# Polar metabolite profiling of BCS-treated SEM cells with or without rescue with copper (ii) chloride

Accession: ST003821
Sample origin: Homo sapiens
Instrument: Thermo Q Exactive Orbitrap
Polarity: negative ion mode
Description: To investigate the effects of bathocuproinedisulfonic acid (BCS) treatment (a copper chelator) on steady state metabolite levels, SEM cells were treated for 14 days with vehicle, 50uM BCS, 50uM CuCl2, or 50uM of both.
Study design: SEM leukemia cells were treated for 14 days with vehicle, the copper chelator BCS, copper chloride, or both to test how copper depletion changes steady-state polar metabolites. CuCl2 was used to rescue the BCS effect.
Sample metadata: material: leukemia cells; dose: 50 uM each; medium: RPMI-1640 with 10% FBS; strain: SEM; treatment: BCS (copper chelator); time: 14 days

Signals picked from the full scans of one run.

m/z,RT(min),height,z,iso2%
361.078,8.31,1.6e5,-,-
377.073,8.31,1.6e5,-,-
387.058,8.31,1.6e5,-,-
329.153,8.31,1.5e5,-,-
245.078,8.31,1.5e5,-,-
616.089,8.31,1.5e5,-,-
271.046,8.31,1.3e5,-,-
317.088,8.31,1.3e5,-,-
261.042,8.31,1.1e5,-,-
365.975,8.31,1.1e5,-,-
529.998,8.31,1.0e5,-,-
249.062,8.33,3.7e5,-,-
289.057,8.33,3.0e5,-,-
262.057,8.33,2.9e5,-,-
251.004,8.33,2.0e5,-,-
395.019,8.33,1.9e5,-,-
395.008,8.33,1.8e5,-,-
461.019,8.33,1.2e5,-,-
470.115,8.33,1.1e5,-,-
219.051,8.34,1.6e6,-,-
355.052,8.34,1.5e6,1,6
99.009,8.34,1.1e6,-,-
210.041,8.34,7.1e5,-,-
389.052,8.34,6.0e5,-,-
361.058,8.34,5.2e5,-,-
179.056,8.34,3.6e5,-,-
155.993,8.34,3.5e5,-,-
142.999,8.34,3.2e5,-,-
318.064,8.34,2.9e5,-,-
189.041,8.34,2.9e5,-,-
471.099,8.34,2.5e5,-,-
275.041,8.34,2.5e5,-,-
159.030,8.34,2.4e5,-,-
122.025,8.34,1.8e5,-,-
333.083,8.34,1.4e5,-,-
319.048,8.34,1.3e5,-,-
330.056,8.34,1.3e5,-,-
388.069,8.34,1.2e5,-,-
291.084,8.34,1.2e5,-,-
299.041,8.34,1.1e5,-,-
